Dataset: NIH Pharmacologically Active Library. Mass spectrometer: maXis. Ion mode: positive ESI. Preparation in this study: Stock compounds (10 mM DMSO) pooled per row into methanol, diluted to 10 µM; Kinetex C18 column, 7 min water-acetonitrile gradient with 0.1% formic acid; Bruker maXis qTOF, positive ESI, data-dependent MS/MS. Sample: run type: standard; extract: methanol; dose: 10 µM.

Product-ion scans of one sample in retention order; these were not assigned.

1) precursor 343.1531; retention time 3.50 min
MZ:
122.098 122.935 143.095 152.067 153.122 154.056 195.065 207.161 212.942 250.025
Height:
50 43 60 49 50 43 100 52 41 50

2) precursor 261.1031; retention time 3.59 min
MZ:
204.070 218.081 218.106 219.090 231.093 232.094 233.100 246.114 247.081 261.103
Height:
22 42 29 28 40 33 29 26 35 100

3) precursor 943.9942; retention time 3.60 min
MZ:
288.909 455.496 462.472 503.781 607.953 629.438 783.377 871.990 902.021 943.990
Height:
34 30 27 25 27 29 41 27 25 100

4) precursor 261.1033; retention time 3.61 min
MZ:
191.072 218.082 219.091 231.093 233.107 245.106 246.115 247.086 248.091 261.104
Height:
46 49 35 20 51 18 66 60 100 62

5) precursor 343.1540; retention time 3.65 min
MZ:
103.062 108.055 120.059 131.087 151.033 195.066 198.056 237.963 246.138 247.110
Height:
45 46 38 39 35 100 32 35 37 47

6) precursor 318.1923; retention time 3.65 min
MZ:
123.078 145.145 146.054 148.074 159.029 162.076 174.055 183.991 204.085 206.090
Height:
10 16 13 18 30 10 100 10 10 11

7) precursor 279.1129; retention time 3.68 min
MZ:
157.100 164.875 218.089 230.072 231.092 245.110 246.114 247.111 261.099 262.105
Height:
14 15 22 13 27 100 87 28 17 13

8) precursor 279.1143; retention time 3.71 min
MZ:
101.952 126.155 185.094 204.078 229.071 231.086 232.094 245.107 246.115 247.114
Height:
14 11 9 10 14 18 13 48 100 23

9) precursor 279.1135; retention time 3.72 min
MZ:
155.972 160.824 229.019 229.077 231.093 232.099 243.081 245.107 246.115 247.118
Height:
10 9 9 18 17 12 12 96 100 27

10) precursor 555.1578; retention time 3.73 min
MZ:
164.928 245.106 265.100 327.055 328.057 329.050 330.053 335.898 337.042 555.157
Height:
21 47 21 100 29 25 20 19 38 50

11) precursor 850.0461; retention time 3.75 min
MZ:
241.971 319.927 358.089 388.996 668.917 751.346 807.999 808.216 808.989 850.037
Height:
27 20 23 23 22 22 100 28 30 21

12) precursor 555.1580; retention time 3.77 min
MZ:
199.848 245.107 246.116 327.055 328.055 329.055 330.055 337.054 339.047 555.163
Height:
25 88 55 100 45 53 24 58 36 25

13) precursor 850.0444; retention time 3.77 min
MZ:
175.983 264.841 266.928 322.012 356.095 376.132 392.117 547.021 675.996 807.989
Height:
26 28 25 34 32 42 32 25 27 100

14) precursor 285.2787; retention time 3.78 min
MZ:
141.062 142.052 167.034 173.068 204.167 206.091 209.998 231.089 232.099 247.124
Height:
18 25 25 20 18 20 22 19 35 100

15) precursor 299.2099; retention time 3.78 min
MZ:
117.059 130.055 130.137 148.079 158.048 172.069 173.070 215.090 270.147 285.168
Height:
19 45 22 20 79 30 100 19 25 29

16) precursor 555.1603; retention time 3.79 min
MZ:
245.104 246.114 281.070 327.055 328.056 329.049 337.044 338.039 339.050 555.161
Height:
36 52 19 100 17 22 23 18 23 39

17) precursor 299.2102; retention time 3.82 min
MZ:
118.066 130.052 142.055 146.058 158.047 159.057 173.070 185.118 200.068 215.079
Height:
19 32 23 48 100 18 71 18 23 19

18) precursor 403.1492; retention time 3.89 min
MZ:
98.098 142.123 244.024 245.031 258.042 259.041 260.018 388.119 388.125 403.146
Height:
27 31 100 58 34 28 58 40 42 79

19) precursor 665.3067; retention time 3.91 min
MZ:
219.129 237.985 253.007 255.004 286.980 297.981 335.082 364.119 365.127 366.121
Height:
24 23 50 27 23 24 22 100 28 39

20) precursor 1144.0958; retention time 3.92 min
MZ:
143.007 221.092 222.085 223.095 228.099 290.036 654.408 887.682 944.009 1124.522
Height:
16 21 16 100 20 16 19 16 19 18

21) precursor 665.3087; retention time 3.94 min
MZ:
150.842 242.012 243.143 253.007 265.004 347.097 364.119 365.113 366.121 367.119
Height:
35 39 39 50 47 46 100 44 62 42

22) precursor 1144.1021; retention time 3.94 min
MZ:
222.141 223.095 224.014 241.102 264.139 378.704 766.656 943.992 1091.872 1141.532
Height:
18 100 19 21 17 21 17 20 18 19

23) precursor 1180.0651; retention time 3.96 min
MZ:
100.115 259.059 260.062 513.057 812.017 943.992 944.109 945.014 952.671 1092.963
Height:
21 100 19 22 20 30 25 27 23 19

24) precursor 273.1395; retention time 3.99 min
MZ:
73.934 170.964 205.095 231.087 243.094 247.129 257.105 258.116 271.120 273.141
Height:
46 45 45 48 76 66 83 45 47 100

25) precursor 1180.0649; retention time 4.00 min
MZ:
259.058 260.064 449.825 513.770 570.967 664.887 834.913 857.726 924.501 943.997
Height:
100 22 12 12 14 12 12 12 11 35

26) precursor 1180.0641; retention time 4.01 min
MZ:
109.094 220.276 255.817 259.058 260.054 844.278 901.468 943.909 943.993 944.987
Height:
17 16 15 100 16 19 18 17 39 26

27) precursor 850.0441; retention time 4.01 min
MZ:
219.055 253.147 288.012 319.929 543.967 583.974 675.994 808.007 809.005 809.987
Height:
25 29 25 44 28 55 44 100 36 26

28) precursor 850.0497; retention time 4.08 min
MZ:
246.913 289.982 340.697 543.962 589.718 634.506 675.981 807.994 809.005 809.979
Height:
18 17 15 21 17 15 34 100 25 15

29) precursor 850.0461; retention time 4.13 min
MZ:
149.956 212.930 265.009 343.042 559.926 625.773 675.957 769.093 808.005 808.956
Height:
14 17 14 11 12 11 14 11 100 14

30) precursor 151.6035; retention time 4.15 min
MZ:
104.048 114.094 117.055 118.064 129.046 130.053 131.059 142.053 143.063 145.072
Height:
35 28 40 100 44 51 33 55 48 46

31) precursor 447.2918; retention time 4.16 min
MZ:
126.120 142.890 205.047 252.916 301.084 354.894 361.146 364.870 432.064 447.293
Height:
21 16 16 16 15 20 18 16 19 100

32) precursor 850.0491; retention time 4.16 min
MZ:
250.917 302.187 334.958 453.010 543.949 615.989 675.974 808.000 809.004 810.031
Height:
19 16 18 18 35 21 16 100 38 21

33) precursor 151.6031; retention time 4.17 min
MZ:
103.042 104.052 117.059 118.065 129.046 130.053 131.059 142.051 143.060 145.076
Height:
38 30 49 72 100 92 54 29 45 41

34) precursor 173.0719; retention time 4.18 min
MZ:
103.045 115.033 116.049 116.980 118.076 119.049 130.051 132.041 143.059 158.048
Height:
100 39 48 52 46 88 74 43 38 97

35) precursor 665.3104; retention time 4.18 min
MZ:
173.072 212.060 232.955 253.005 302.197 303.199 322.108 364.117 365.111 366.114
Height:
21 21 13 31 100 30 15 53 27 28

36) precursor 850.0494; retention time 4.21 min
MZ:
226.122 291.958 299.928 306.932 494.882 563.979 675.981 678.904 807.997 809.030
Height:
32 39 37 43 37 37 45 34 100 62

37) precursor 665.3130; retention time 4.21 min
MZ:
60.072 241.173 253.001 265.016 269.045 364.114 365.116 366.115 404.486 516.860
Height:
30 32 41 35 33 100 59 80 34 31

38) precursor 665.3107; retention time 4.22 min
MZ:
148.021 149.983 173.021 215.102 264.035 332.094 347.101 359.412 364.121 366.117
Height:
27 27 23 24 23 32 36 28 100 54

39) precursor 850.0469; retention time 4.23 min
MZ:
179.036 247.151 325.310 390.983 413.931 483.275 675.983 676.041 808.003 809.000
Height:
32 28 28 30 30 30 68 30 100 38

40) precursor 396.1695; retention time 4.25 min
MZ:
58.008 113.112 143.118 144.137 159.026 161.028 174.056 200.930 223.119 265.000
Height:
27 41 25 100 42 30 93 27 58 29

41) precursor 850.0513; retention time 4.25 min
MZ:
247.001 248.913 339.131 339.956 433.928 448.793 472.944 543.932 808.001 808.992
Height:
14 15 15 15 15 14 20 15 100 20

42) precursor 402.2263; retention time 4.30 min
MZ:
103.054 109.067 119.049 131.090 137.058 166.065 181.084 209.079 217.089 331.202
Height:
33 34 33 44 33 39 34 100 34 34

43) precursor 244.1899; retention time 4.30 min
MZ:
49.995 93.069 114.092 151.841 168.067 189.913 231.095 231.972 232.098 242.194
Height:
35 36 34 42 33 38 100 39 73 32

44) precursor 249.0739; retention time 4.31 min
MZ:
51.991 195.235 204.079 206.087 231.091 232.099 233.107 245.100 246.117 247.122
Height:
13 14 20 14 28 50 18 22 17 100

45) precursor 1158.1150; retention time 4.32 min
MZ:
154.088 178.073 185.200 237.109 238.111 250.181 601.190 637.056 703.017 944.000
Height:
11 8 12 100 17 9 8 10 8 16

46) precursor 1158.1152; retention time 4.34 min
MZ:
221.999 235.080 237.108 238.115 381.210 739.284 743.098 885.993 943.991 1047.086
Height:
16 21 100 23 22 16 17 17 22 16

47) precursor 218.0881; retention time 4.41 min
MZ:
66.887 106.068 109.069 111.082 130.009 133.063 165.061 166.068 203.076 209.036
Height:
49 45 44 44 56 50 100 44 44 57

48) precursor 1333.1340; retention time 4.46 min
MZ:
149.030 286.081 352.028 412.123 412.180 413.128 943.981 944.956 944.993 1206.937
Height:
25 25 32 97 27 47 100 60 29 29

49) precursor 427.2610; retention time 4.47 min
MZ:
137.095 148.073 165.051 191.119 192.113 313.046 366.228 381.254 382.254 383.259
Height:
20 22 27 48 21 21 22 100 37 23

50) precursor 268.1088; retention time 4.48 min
MZ:
109.069 115.059 136.955 142.064 167.055 169.075 173.060 182.077 197.074 240.127
Height:
29 34 37 29 30 100 33 38 29 38

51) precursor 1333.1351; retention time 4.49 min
MZ:
149.037 165.927 250.180 412.128 412.685 413.118 413.275 551.130 943.996 944.066
Height:
40 39 39 99 50 64 39 38 100 41

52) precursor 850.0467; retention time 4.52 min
MZ:
212.753 410.896 441.001 465.086 523.962 543.976 808.002 808.069 809.031 810.003
Height:
33 27 30 24 27 24 100 40 24 26

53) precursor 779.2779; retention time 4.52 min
MZ:
135.047 169.075 232.072 233.078 262.085 268.106 269.112 390.148 391.148 693.993
Height:
34 26 18 22 27 100 25 28 18 21

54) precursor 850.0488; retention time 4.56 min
MZ:
131.076 236.957 245.127 245.935 286.303 311.945 372.074 808.000 809.013 809.996
Height:
34 24 25 26 26 36 28 100 33 32

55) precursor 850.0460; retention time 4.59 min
MZ:
300.136 312.068 318.920 373.093 563.953 596.777 675.975 807.999 808.991 821.043
Height:
30 27 27 27 30 28 42 100 40 28

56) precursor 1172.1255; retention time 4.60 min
MZ:
107.969 239.960 249.141 251.124 251.169 252.129 770.060 808.839 916.911 944.014
Height:
15 19 15 100 15 14 16 16 19 19

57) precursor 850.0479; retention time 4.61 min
MZ:
246.922 299.936 342.928 451.939 452.938 484.177 545.249 563.964 602.528 807.999
Height:
14 14 16 18 14 15 13 20 19 100

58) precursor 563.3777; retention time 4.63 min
MZ:
110.069 139.008 195.062 226.038 273.165 354.658 483.000 495.086 530.245 563.374
Height:
8 8 8 9 8 8 8 9 8 100

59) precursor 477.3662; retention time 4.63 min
MZ:
190.923 193.199 227.018 247.952 250.069 250.134 250.180 251.177 319.129 331.865
Height:
15 14 15 15 14 14 100 32 14 17

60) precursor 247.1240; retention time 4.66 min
MZ:
184.107 185.221 190.168 191.083 201.085 231.092 232.101 232.144 233.098 238.086
Height:
18 17 17 17 20 100 59 17 21 23

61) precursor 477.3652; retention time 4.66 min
MZ:
169.018 169.098 214.105 249.148 250.142 250.176 251.192 315.919 368.112 459.263
Height:
13 12 14 13 13 100 13 14 14 12

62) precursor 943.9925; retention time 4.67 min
MZ:
128.963 330.239 371.219 390.928 533.973 576.851 583.072 778.600 824.320 943.988
Height:
48 54 48 49 48 57 47 50 49 100

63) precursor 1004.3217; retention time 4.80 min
MZ:
160.038 191.070 192.073 310.105 350.099 350.834 351.100 352.104 370.082 503.121
Height:
17 52 6 5 100 4 20 5 4 4

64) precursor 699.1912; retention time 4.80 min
MZ:
163.081 173.065 191.066 322.098 325.784 344.094 345.058 371.964 372.080 373.085
Height:
15 16 46 16 20 16 17 17 100 21

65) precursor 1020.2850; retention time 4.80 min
MZ:
191.071 192.073 310.106 350.096 372.083 373.086 384.072 402.092 557.139 592.151
Height:
91 42 100 71 79 43 48 36 31 31

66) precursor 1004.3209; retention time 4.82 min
MZ:
160.037 161.036 191.071 192.072 231.062 350.099 351.099 352.112 503.119 693.179
Height:
17 7 84 12 5 100 19 8 6 9

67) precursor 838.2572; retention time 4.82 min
MZ:
175.989 191.071 192.071 310.109 311.108 372.090 574.136 677.977 786.144 836.046
Height:
13 100 21 13 16 12 14 12 14 12

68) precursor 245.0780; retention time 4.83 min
MZ:
117.996 119.053 132.011 132.056 149.861 163.076 191.070 194.014 231.095 232.098
Height:
39 26 36 24 23 51 100 41 36 60

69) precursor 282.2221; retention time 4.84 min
MZ:
96.998 144.078 196.113 197.115 198.124 200.064 207.976 210.127 212.182 282.225
Height:
21 25 33 35 20 22 26 38 22 100

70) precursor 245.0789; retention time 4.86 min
MZ:
105.066 130.957 134.080 162.126 204.083 206.083 218.172 230.797 231.091 232.100
Height:
22 28 20 26 27 22 22 21 36 100

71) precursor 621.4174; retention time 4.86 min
MZ:
210.177 263.092 287.952 294.952 304.069 337.081 342.810 384.247 461.079 621.417
Height:
9 8 9 10 8 8 8 8 9 100

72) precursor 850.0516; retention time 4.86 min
MZ:
145.124 368.964 501.435 657.957 675.982 761.655 803.589 808.003 808.982 833.207
Height:
35 20 21 21 22 22 20 100 25 20

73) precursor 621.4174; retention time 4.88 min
MZ:
159.039 185.138 215.120 264.145 273.165 307.731 413.041 455.972 619.481 621.418
Height:
3 3 2 2 3 2 3 3 4 100

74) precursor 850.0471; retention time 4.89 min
MZ:
236.962 451.956 461.026 499.013 523.944 563.979 675.973 676.982 808.001 809.015
Height:
15 14 13 14 15 13 19 15 100 30

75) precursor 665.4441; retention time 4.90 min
MZ:
161.089 167.935 222.910 246.122 281.120 336.121 454.779 551.303 585.979 665.448
Height:
32 28 30 34 31 29 37 32 30 100

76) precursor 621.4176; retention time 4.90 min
MZ:
246.110 256.997 347.792 388.104 399.212 446.910 459.289 464.074 619.874 621.418
Height:
2 2 2 2 2 2 2 2 2 100

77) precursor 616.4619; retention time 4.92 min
MZ:
117.091 159.132 241.907 257.109 295.896 443.064 494.962 542.835 546.431 603.066
Height:
100 50 58 43 42 46 60 44 53 47

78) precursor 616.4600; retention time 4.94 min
MZ:
224.109 238.166 272.908 277.103 295.187 317.141 333.252 542.144 563.336 577.999
Height:
81 85 100 83 85 92 92 87 89 87

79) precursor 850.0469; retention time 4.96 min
MZ:
155.977 381.222 523.948 543.958 551.289 584.101 807.419 807.998 809.010 835.725
Height:
17 18 18 34 18 19 18 100 34 19

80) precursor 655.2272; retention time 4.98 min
MZ:
148.051 160.052 163.074 176.048 191.071 192.073 193.079 292.098 310.106 311.109
Height:
4 6 17 4 100 15 3 3 10 4

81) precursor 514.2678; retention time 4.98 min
MZ:
92.061 158.047 159.047 173.069 215.080 229.092 230.101 231.104 238.886 402.156
Height:
14 25 11 30 16 14 100 11 11 19

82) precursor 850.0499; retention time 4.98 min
MZ:
257.952 293.013 363.138 403.946 431.928 523.980 543.964 563.972 808.007 809.005
Height:
34 33 31 34 31 32 49 58 100 31

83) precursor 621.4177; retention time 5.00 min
MZ:
271.175 282.025 299.174 313.205 396.477 419.078 618.313 619.400 619.457 621.424
Height:
25 24 24 24 26 25 25 39 24 100

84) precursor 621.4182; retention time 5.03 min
MZ:
146.094 254.963 297.051 323.171 365.182 371.833 379.898 421.171 505.266 621.423
Height:
25 33 24 25 25 24 25 25 27 100

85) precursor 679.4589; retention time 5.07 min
MZ:
203.096 224.933 292.186 394.849 424.228 435.887 442.867 527.947 634.006 679.453
Height:
22 24 24 23 23 24 22 28 23 100

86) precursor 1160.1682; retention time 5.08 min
MZ:
239.095 239.162 240.163 261.152 279.121 460.014 465.241 470.001 508.771 944.016
Height:
14 100 20 22 16 18 15 18 14 24

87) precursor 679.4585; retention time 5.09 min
MZ:
134.990 192.014 256.321 265.314 357.893 369.286 550.967 563.275 675.823 679.459
Height:
6 6 5 5 7 6 6 6 5 100

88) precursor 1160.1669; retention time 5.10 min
MZ:
106.144 171.970 236.122 238.105 239.158 307.246 529.091 609.648 943.984 944.038
Height:
19 20 29 25 100 19 22 19 35 21

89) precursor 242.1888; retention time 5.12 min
MZ:
91.058 101.098 105.072 121.103 143.083 156.076 171.103 172.108 184.115 242.189
Height:
22 23 25 26 22 25 100 21 41 41

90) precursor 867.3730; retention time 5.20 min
MZ:
338.014 373.385 374.451 432.155 453.069 453.166 454.165 455.165 456.164 624.052
Height:
4 5 4 4 6 100 24 15 6 4

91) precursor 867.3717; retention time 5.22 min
MZ:
165.840 437.191 453.166 454.170 455.170 455.226 456.149 457.176 594.275 679.719
Height:
7 8 100 37 11 7 6 6 8 6

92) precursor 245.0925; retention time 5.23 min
MZ:
119.090 134.066 168.056 170.087 187.095 190.962 205.087 207.067 232.105 233.088
Height:
64 100 77 64 75 77 83 66 91 68

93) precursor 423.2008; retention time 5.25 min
MZ:
107.966 193.022 255.168 277.120 303.077 307.148 326.190 329.112 389.968 423.201
Height:
17 16 17 17 16 16 18 16 17 100

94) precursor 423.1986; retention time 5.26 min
MZ:
75.936 145.044 220.862 221.158 298.263 304.367 343.274 366.186 421.261 423.198
Height:
24 24 25 26 27 29 30 24 24 100

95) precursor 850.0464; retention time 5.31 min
MZ:
101.009 136.925 205.960 291.197 293.207 431.936 675.078 807.979 809.010 810.003
Height:
39 30 32 41 30 31 34 100 52 40

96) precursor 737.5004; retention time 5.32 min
MZ:
193.083 388.908 397.385 556.136 576.039 621.375 658.233 692.120 725.753 737.503
Height:
9 10 10 9 10 12 10 12 12 100

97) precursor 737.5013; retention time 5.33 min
MZ:
262.053 262.317 291.153 487.169 487.331 497.960 659.127 660.660 699.222 737.500
Height:
6 6 7 6 6 6 7 7 6 100

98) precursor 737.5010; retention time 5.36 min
MZ:
95.883 139.069 226.083 295.143 434.670 536.012 589.651 593.204 687.582 737.498
Height:
5 3 3 3 3 3 3 3 4 100

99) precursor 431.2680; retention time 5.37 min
MZ:
238.129 245.096 246.115 246.932 247.120 260.130 319.144 320.145 321.137 431.271
Height:
6 9 13 6 13 16 100 25 6 27

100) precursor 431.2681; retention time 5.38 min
MZ:
136.934 148.990 168.940 246.114 247.122 319.145 320.144 321.153 429.342 431.268
Height:
10 10 10 16 14 100 22 10 11 43
